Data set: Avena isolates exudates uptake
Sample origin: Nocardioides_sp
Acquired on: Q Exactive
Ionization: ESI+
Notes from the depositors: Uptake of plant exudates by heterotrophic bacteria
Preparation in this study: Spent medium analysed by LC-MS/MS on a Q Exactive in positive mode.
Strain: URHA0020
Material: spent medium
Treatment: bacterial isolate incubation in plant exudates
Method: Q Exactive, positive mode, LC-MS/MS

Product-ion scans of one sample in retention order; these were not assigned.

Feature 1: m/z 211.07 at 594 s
70.0542/21
90.0923/85
94.1058/21
172.0316/22
195.9566/23
211.0704/100

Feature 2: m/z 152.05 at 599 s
58.0663/56
59.0740/66
79.0222/10
128.0968/7
139.0238/8
152.0475/100

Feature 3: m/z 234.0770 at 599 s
57.8840/5
98.8136/5
112.0739/24
117.3825/7
138.4104/8
144.9935/100
169.3173/7
234.0777/34

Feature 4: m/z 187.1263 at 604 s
83.0864/13
88.0224/100
104.9925/6
187.1263/29

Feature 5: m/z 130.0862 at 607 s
60.0455/34
67.0553/43
69.0707/6
70.0660/5
71.0501/100
84.0454/10
84.0815/27
94.0660/5
95.0499/31
112.0766/35
113.0602/20
130.0864/24

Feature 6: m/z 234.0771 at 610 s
89.9204/5
101.9464/5
112.0741/38
140.0005/6
144.9937/100
157.2066/5
234.0787/44

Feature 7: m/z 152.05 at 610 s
58.0663/43
59.0740/45
86.9671/6
152.0477/100

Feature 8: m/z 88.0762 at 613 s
70.0661/37
72.0454/6
72.0818/31
88.0766/100

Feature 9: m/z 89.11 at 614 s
70.0661/29
71.0694/4
72.0454/18
72.0818/100

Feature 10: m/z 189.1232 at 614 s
70.0662/38
88.0402/9
112.0764/100
126.0917/8
129.1030/18
130.0508/7
130.0863/12
144.1024/3
149.0238/7
172.0977/9
189.1240/27

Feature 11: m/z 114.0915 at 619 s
55.0189/3
67.0554/2
68.0504/8
69.0347/3
69.0709/9
70.0662/15
71.0499/4
79.0552/5
86.0609/9
95.0611/8
96.0816/4
97.0291/2
97.0657/3
114.0920/100

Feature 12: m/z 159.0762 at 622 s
56.0507/5
58.0662/7
70.0662/69
76.9289/45
85.0772/5
88.0401/6
102.0555/7
107.9701/5
113.0716/12
114.0558/49
117.8903/5
131.0821/100
142.0504/9
159.0769/7

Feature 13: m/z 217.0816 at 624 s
60.0454/20
70.0662/6
84.0453/53
88.0400/6
100.0767/25
106.0506/100
111.0449/4
116.0350/4
117.1029/13
155.0712/4
156.1145/4
159.9274/3
171.0770/5
173.1410/6

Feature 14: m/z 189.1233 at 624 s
70.0661/33
112.0764/100
113.0799/4
129.1027/15
130.0868/11
172.0977/7
189.1240/21

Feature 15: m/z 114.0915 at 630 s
56.0506/2
68.0505/6
69.0346/4
69.0709/10
70.0660/2
78.9098/1
79.0551/7
85.0770/2
86.0608/9
95.0137/2
95.0611/3
96.0817/2
97.0293/2
114.0920/100

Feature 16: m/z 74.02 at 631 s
52.8099/60
56.0505/100
57.8205/69
59.0605/61

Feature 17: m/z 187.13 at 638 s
70.0660/5
83.0865/13
88.0224/100
142.0864/4
187.1269/29

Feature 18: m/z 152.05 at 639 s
58.0663/48
59.0740/43
134.0611/6
137.0725/5
152.0479/100

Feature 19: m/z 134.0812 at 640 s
56.0506/10
74.0610/100
88.0767/10
134.0817/11

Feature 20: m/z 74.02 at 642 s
51.7497/45
55.9771/47
56.0505/100
56.6327/55
65.7065/47
71.8952/52

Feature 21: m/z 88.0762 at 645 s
70.0661/38
72.0454/5
72.0818/24
88.0765/100

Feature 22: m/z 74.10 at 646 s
52.4160/2
54.2991/1
56.0505/6
70.0587/1
74.0974/100

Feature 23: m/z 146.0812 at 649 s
55.0553/12
60.0454/34
60.0567/5
70.0297/24
82.0660/100
84.0456/7
86.0609/45
100.0402/29
100.0765/58
105.0840/4
128.0715/33
128.0804/5
139.0707/4
146.0816/77

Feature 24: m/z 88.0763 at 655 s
70.0661/37
72.0454/4
72.0817/24
88.0765/100

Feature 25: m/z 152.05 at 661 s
58.0663/42
59.0740/46
66.1869/5
69.1796/4
152.0479/100

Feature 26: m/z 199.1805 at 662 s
69.0708/18
72.0453/5
74.0974/100
100.0765/22
111.1177/13
116.9725/5
175.9856/12
199.1807/11

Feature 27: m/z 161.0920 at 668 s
90.0558/100
115.0873/10
153.8460/6
161.0944/13

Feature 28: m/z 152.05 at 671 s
58.0662/41
59.0741/56
65.0064/4
94.9274/6
152.0479/100

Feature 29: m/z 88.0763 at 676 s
70.0661/37
72.0454/4
72.0818/28
88.0766/100

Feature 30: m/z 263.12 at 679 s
102.9190/15
104.9931/100
112.1192/13
149.1742/16

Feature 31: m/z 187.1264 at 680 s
83.0864/16
88.0225/100
104.9932/6
140.9340/3
187.1272/26

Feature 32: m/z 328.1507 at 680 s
94.0989/6
98.9851/100
114.0557/52
174.9932/6
181.1478/7
181.9649/7
183.1138/9
201.7832/6
227.1031/84
261.1391/7
308.6934/7
328.1514/46

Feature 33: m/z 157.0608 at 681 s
95.0612/8
111.0560/100
116.9727/9
129.9266/6
139.0509/84
152.0753/5
157.0613/74

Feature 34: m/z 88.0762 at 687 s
70.0661/34
72.0454/6
72.0818/27
88.0766/100

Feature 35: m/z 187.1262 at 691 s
83.0865/19
88.0225/100
104.9930/4
187.1266/30

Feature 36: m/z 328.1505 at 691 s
98.9851/100
114.0557/62
185.0932/11
196.0714/46
227.1036/93
251.7454/7
257.7287/7
328.1500/61

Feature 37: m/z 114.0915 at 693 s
68.0505/9
69.0709/6
79.0552/9
97.0547/1
114.0920/100

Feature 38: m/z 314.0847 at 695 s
81.8954/5
89.0919/4
91.0550/36
92.0586/5
127.9018/4
149.0238/6
152.0318/7
224.0531/6
296.0759/26
314.0851/100

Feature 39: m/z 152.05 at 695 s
56.9869/5
58.0662/35
59.0741/51
107.1049/5
108.1074/6
132.9158/6
152.0478/100

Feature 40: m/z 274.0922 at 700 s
84.0453/7
88.8901/3
97.0293/72
109.0292/5
114.0557/5
127.0393/5
130.0503/100
142.0503/16
192.0675/3
213.7820/4
226.0705/4
238.0715/20
256.0826/7

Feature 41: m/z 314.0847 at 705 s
91.0550/39
161.0232/7
296.0746/38
314.0856/100

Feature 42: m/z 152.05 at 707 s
58.0662/38
59.0741/41
152.0478/100

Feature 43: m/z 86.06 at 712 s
53.0033/6
68.0506/5
69.0345/100
86.0610/27

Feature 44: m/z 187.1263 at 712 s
83.0864/16
88.0224/100
104.9931/3
187.1269/21

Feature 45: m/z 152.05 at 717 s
58.0661/42
59.0740/54
89.0604/5
152.0474/100

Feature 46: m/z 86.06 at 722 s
53.0034/6
68.0505/6
69.0345/100
86.0609/25

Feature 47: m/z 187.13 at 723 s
83.0864/21
88.0225/100
104.9929/4
127.1297/4
187.1273/23

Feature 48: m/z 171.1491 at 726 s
72.0454/62
83.0864/15
89.0718/100
171.1498/55

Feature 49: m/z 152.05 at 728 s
58.0661/38
59.0741/43
137.9342/5
152.0475/100

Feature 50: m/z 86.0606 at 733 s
53.0033/5
68.0504/4
69.0345/60
86.0609/100

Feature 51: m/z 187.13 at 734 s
83.0865/15
88.0225/100
104.9928/6
152.1747/3
187.1270/27

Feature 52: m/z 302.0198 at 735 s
70.0662/24
71.9303/5
72.9381/18
75.8721/4
90.9485/6
99.9489/6
112.1003/100
114.9360/6
116.9518/5
128.0708/5
132.9466/6
224.0965/4
242.1690/4

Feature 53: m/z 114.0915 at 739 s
68.0505/18
69.0709/7
70.0663/13
72.9381/7
79.0553/5
86.0610/1
90.9485/3
95.0612/2
96.0814/6
97.0654/2
114.0920/100

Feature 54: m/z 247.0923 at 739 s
55.0811/3
70.0661/7
86.0612/6
88.0403/4
98.9851/6
102.0558/16
114.0558/19
132.0661/43
160.0610/100
180.1416/4
247.0937/7

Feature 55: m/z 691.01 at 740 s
113.1079/27
141.1027/62
160.0608/16
185.0926/53
203.1026/37
302.0204/75
303.0284/14
346.0107/71
347.0172/36
573.0167/16
585.0203/21
603.0329/83
647.0210/100
691.0118/60

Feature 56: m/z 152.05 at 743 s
58.0662/44
59.0741/64
86.1048/6
93.0702/6
152.0478/100

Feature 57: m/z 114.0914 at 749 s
50.0676/1
53.0031/1
66.9346/1
68.0505/8
69.0345/2
69.0708/8
72.9382/3
79.0551/10
81.9938/1
95.0609/3
96.0815/3
114.0920/100

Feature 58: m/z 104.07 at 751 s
58.0661/14
60.0819/77
69.0347/18
70.0659/4
86.0609/100
87.0448/57

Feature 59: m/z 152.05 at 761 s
58.0662/48
59.0741/55
63.0600/6
89.0605/7
152.0478/100

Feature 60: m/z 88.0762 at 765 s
70.0661/31
72.0454/7
72.0818/14
88.0766/100

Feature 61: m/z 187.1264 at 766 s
83.0867/18
88.0225/100
104.9931/5
187.1272/32

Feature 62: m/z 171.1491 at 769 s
72.0454/59
83.0866/6
89.0718/100
171.1498/50

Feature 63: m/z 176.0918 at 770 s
87.0449/86
90.0558/30
98.0609/82
116.0713/100
140.0711/23
176.0926/53

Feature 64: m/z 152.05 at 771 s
58.0662/46
59.0741/57
98.9073/6
152.0480/100

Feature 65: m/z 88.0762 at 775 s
70.0661/34
72.0453/5
72.0817/19
88.0765/100

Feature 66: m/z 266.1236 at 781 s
86.0609/21
87.0448/16
97.0291/4
98.0609/20
104.0713/13
116.0712/13
128.0708/5
182.0817/6
230.1028/16
248.1133/100
266.1246/13

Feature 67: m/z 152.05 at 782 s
58.0663/52
59.0740/40
71.9987/4
88.9997/6
152.0479/100

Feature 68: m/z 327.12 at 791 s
50.0437/5
98.9848/100
174.9927/11
195.0474/7
222.1792/9
290.1729/7
327.1174/16

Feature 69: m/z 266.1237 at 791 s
86.0609/15
87.0449/15
98.0608/12
104.1079/24
138.8459/11
176.9656/9
230.1034/13
248.1142/100
258.2952/10

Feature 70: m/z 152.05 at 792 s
58.0662/47
59.0741/67
60.9792/4
106.9448/6
152.0479/100

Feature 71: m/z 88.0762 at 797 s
70.0661/36
72.0454/5
72.0818/24
88.0766/100

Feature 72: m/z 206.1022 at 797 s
60.0455/10
80.0505/12
110.0607/10
116.0535/9
122.0603/16
132.0659/3
134.0607/3
140.0710/7
149.0242/10
150.0270/3
152.0709/12
170.0814/24
188.0918/26
206.1029/100

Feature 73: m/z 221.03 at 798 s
62.9828/10
81.9958/3
87.9778/39
105.0042/17
117.9881/77
142.9832/4
160.9939/100
161.9968/4

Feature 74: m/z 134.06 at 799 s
61.0407/88
74.0246/100
98.0606/4
99.0196/5
117.0301/14

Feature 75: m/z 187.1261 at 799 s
59.9913/4
83.0863/18
86.0757/3
88.0224/100
187.1268/27

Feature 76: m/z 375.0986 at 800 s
73.9566/3
83.0225/100
139.0120/24
139.9590/3
199.0447/41

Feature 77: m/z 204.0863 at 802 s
56.0505/5
70.0661/48
72.0455/3
102.0556/14
103.0396/21
114.0556/70
130.0501/11
149.0240/10
158.0816/75
159.0858/3
204.0872/100

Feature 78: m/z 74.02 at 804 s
50.5959/92
53.5532/100
55.7512/93

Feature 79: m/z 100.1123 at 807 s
55.0553/30
56.9658/4
59.0614/100
83.0863/81
100.1127/14

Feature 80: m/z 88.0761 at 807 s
70.0661/35
72.0454/6
72.0817/20
88.0765/100

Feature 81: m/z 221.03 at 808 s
62.9827/8
87.9778/40
105.0042/18
117.9881/63
160.9939/100

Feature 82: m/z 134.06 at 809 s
57.0346/5
61.0407/88
70.0662/4
74.0246/100
98.0609/11
99.0195/9
116.0709/4
117.0299/15

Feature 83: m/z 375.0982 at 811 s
51.9608/4
52.9398/4
83.0225/100
139.0121/23
151.8511/4
199.0444/52

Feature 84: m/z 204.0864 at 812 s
56.0505/7
70.0661/43
102.0557/17
103.0396/21
114.0555/69
130.0504/7
149.0239/11
158.0816/75
158.1180/2
204.0873/100

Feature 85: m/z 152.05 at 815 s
58.0662/42
59.0741/57
69.0350/5
83.0210/5
152.0475/100

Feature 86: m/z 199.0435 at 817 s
74.0974/13
83.0225/100
100.0764/4
139.0118/12

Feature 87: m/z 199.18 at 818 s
69.0709/4
74.0973/24
83.0224/100
96.0066/3
100.0762/6
111.1174/4
139.0117/14

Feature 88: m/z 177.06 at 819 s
61.0407/100
88.0225/33
98.0609/7
112.0515/6
117.0300/7
120.9374/5
146.9823/6
149.0238/32

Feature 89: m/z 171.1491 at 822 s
72.0454/62
83.0866/10
89.0718/100
171.1493/57

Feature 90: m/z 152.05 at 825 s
58.0663/47
59.0740/61
144.1454/4
152.0477/100

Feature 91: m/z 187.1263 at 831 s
83.0864/19
88.0224/100
104.9931/6
187.1264/21
